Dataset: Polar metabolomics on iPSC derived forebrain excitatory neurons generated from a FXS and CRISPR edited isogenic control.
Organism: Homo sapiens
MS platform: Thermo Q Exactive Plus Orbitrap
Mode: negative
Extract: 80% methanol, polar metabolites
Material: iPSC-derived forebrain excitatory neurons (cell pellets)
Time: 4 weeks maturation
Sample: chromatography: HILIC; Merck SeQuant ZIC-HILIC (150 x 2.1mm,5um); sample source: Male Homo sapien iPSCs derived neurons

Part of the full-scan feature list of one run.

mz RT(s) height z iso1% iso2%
209.082 134 9.0e4 - - -
119.049 134 8.1e4 - - -
213.015 134 8.0e4 - - -
271.119 134 7.8e4 - - -
195.102 134 7.4e4 - - -
317.161 134 5.6e4 - - -
391.225 134 4.3e4 - - -
267.197 134 3.6e4 - - -
311.114 134 3.6e4 - - -
409.237 134 1.5e5 1 20 10
329.234 134 5.1e4 - - -
483.259 134 4.7e4 - - -
448.248 134 3.4e4 - - -
155.070 135 2.0e5 - - -
193.086 135 1.6e5 - - -
227.129 135 1.2e5 - - -
165.091 135 1.1e5 - - -
241.108 135 1.1e5 - - -
106.043 135 8.6e4 - - -
115.039 135 7.5e4 - - -
192.066 135 6.5e4 - - -
71.012 135 6.4e4 - - -
197.118 135 5.7e4 - - -
225.077 135 4.1e4 - - -
554.309 136 5.9e4 - - -
482.255 137 1.7e5 - - -
99.044 137 9.7e4 - - -
177.055 137 8.5e4 - - -
131.060 137 7.0e4 - - -
73.016 137 6.5e4 - - -
170.072 137 6.0e4 - - -
221.118 137 4.3e4 - - -
407.220 137 3.4e4 - - -
234.113 138 1.6e5 - - -
273.098 138 8.2e4 - - -
189.041 138 7.5e4 - - -
141.091 138 6.7e4 - - -
122.054 138 6.3e4 - - -
215.068 138 5.9e4 - - -
223.097 138 4.7e4 - - -
251.093 138 3.8e4 - - -
228.124 138 3.4e4 - - -
343.132 139 6.1e4 - - -
167.107 140 9.8e4 - - -
106.980 140 9.1e4 - - -
211.097 140 8.6e4 - - -
259.155 140 6.5e4 - - -
96.044 140 6.1e4 - - -
152.001 140 5.7e4 - - -
152.082 140 5.7e4 - - -
164.057 140 5.5e4 - - -
149.071 140 5.3e4 - - -
166.017 140 4.8e4 - - -
167.071 140 4.8e4 - - -
226.181 140 4.5e4 - - -
222.113 140 3.7e4 - - -
243.124 140 7.9e4 - - -
185.118 141 1.1e5 - - -
227.048 141 5.7e4 - - -
281.104 141 3.7e4 - - -
431.135 141 4.9e4 - - -
465.145 141 4.8e4 - - -
275.166 141 4.5e4 - - -
267.901 143 2.1e5 - - -
269.898 143 1.7e5 - - -
127.075 143 7.6e4 - - -
271.895 143 7.2e4 - - -
72.008 143 6.9e4 - - -
165.018 143 6.1e4 - - -
269.104 143 5.4e4 - - -
115.003 143 4.6e4 - - -
287.150 143 4.6e4 - - -
343.213 143 4.1e4 - - -
243.051 143 3.8e4 - - -
307.134 143 1.9e5 1 14 -
257.103 143 5.4e4 - - -
420.178 143 4.0e4 - - -
341.281 143 3.9e4 - - -
415.140 144 2.2e5 1 27 -
229.108 144 1.6e5 - - -
201.113 144 1.3e5 - - -
185.037 144 8.9e4 - - -
151.039 144 8.0e4 - - -
107.049 144 6.5e4 - - -
245.139 144 5.3e4 - - -
778.578 144 5.1e4 - - -
129.018 144 4.7e4 - - -
229.941 144 3.5e4 - - -
106.036 146 8.7e4 - - -
213.113 146 7.3e4 - - -
122.024 146 5.8e4 - - -
206.068 146 4.9e4 - - -
243.088 146 5.8e4 - - -
163.076 147 2.3e5 - - -
181.086 147 1.3e5 - - -
238.128 147 1.1e5 - - -
228.160 147 7.8e4 - - -
255.088 147 3.8e4 - - -
447.130 147 1.2e5 1 22 -
301.121 148 2.3e5 1 17 -
151.075 148 1.5e5 - - -
145.086 148 1.1e5 - - -
195.066 148 1.1e5 - - -
154.086 148 9.2e4 - - -
153.091 148 8.7e4 - - -
259.119 148 8.4e4 - - -
84.019 148 8.2e4 - - -
183.102 148 7.6e4 - - -
78.958 148 7.4e4 - - -
431.229 148 6.0e4 - - -
289.130 148 5.1e4 - - -
236.124 148 4.0e4 - - -
231.974 148 3.8e4 - - -
231.124 149 4.1e4 - - -
157.086 150 1.7e5 - - -
199.097 150 1.5e5 - - -
187.097 150 1.4e5 - - -
199.006 150 1.2e5 - - -
360.240 150 8.2e4 - - -
141.091 150 7.5e4 - - -
337.116 150 7.0e4 - - -
126.019 150 6.8e4 - - -
231.088 150 6.6e4 - - -
315.181 150 5.6e4 - - -
173.117 150 5.2e4 - - -
217.109 150 5.0e4 - - -
237.077 150 4.1e4 - - -
235.083 150 4.0e4 - - -
277.129 150 3.9e4 - - -
524.208 150 1.5e5 1 25 -
309.102 150 9.9e4 - - -
554.218 150 7.1e4 1 44 -
379.071 150 3.3e4 - - -
486.140 151 2.4e5 1 21 -
163.039 151 2.0e5 - - -
146.024 151 1.3e5 - - -
118.898 151 1.2e5 - - -
220.083 151 8.1e4 - - -
202.108 151 7.6e4 - - -
242.566 151 7.5e4 - - -
186.041 151 6.8e4 - - -
212.005 151 6.1e4 - - -
261.134 151 4.8e4 - - -
205.109 151 4.7e4 - - -
169.123 151 4.5e4 - - -
107.037 153 2.0e5 - - -
205.073 153 1.8e5 - - -
161.899 153 1.8e5 - - -
140.045 153 1.7e5 - - -
176.057 153 1.7e5 - - -
149.082 153 1.3e5 - - -
196.010 153 1.3e5 - - -
218.068 153 1.2e5 - - -
97.003 153 1.2e5 - - -
197.082 153 1.2e5 - - -
144.019 153 1.2e5 - - -
153.030 153 1.1e5 - - -
190.061 153 1.1e5 - - -
168.041 153 1.1e5 - - -
135.039 153 1.0e5 - - -
118.004 153 1.0e5 - - -
147.055 153 1.0e5 - - -
178.073 153 8.9e4 - - -
214.109 153 8.4e4 - - -
126.030 153 8.1e4 - - -
207.088 153 7.7e4 - - -
100.003 153 7.7e4 - - -
141.029 153 7.4e4 - - -
234.099 153 7.0e4 - - -
246.100 153 6.8e4 - - -
197.057 153 6.5e4 - - -
125.071 153 6.4e4 - - -
258.100 153 6.3e4 - - -
164.057 153 6.3e4 - - -
168.077 153 6.2e4 - - -
93.027 153 6.1e4 - - -
139.061 153 6.0e4 - - -
107.060 153 5.9e4 - - -
281.116 153 5.8e4 - - -
245.116 153 5.8e4 - - -
92.013 153 5.7e4 - - -
179.093 153 5.7e4 - - -
226.092 153 5.5e4 - - -
174.086 153 5.5e4 - - -
201.041 153 5.4e4 - - -
245.103 153 5.3e4 - - -
268.095 153 5.3e4 - - -
137.939 153 4.8e4 - - -
232.120 153 4.7e4 - - -
279.100 153 3.7e4 - - -
241.120 153 6.9e4 - - -
542.218 153 4.6e4 - - -
133.065 154 1.2e5 - - -
249.089 154 9.2e4 - - -
271.095 154 6.9e4 - - -
181.051 154 6.7e4 - - -
189.089 154 5.6e4 - - -
152.082 154 5.6e4 - - -
767.543 154 5.4e4 - - -
296.127 154 5.3e4 - - -
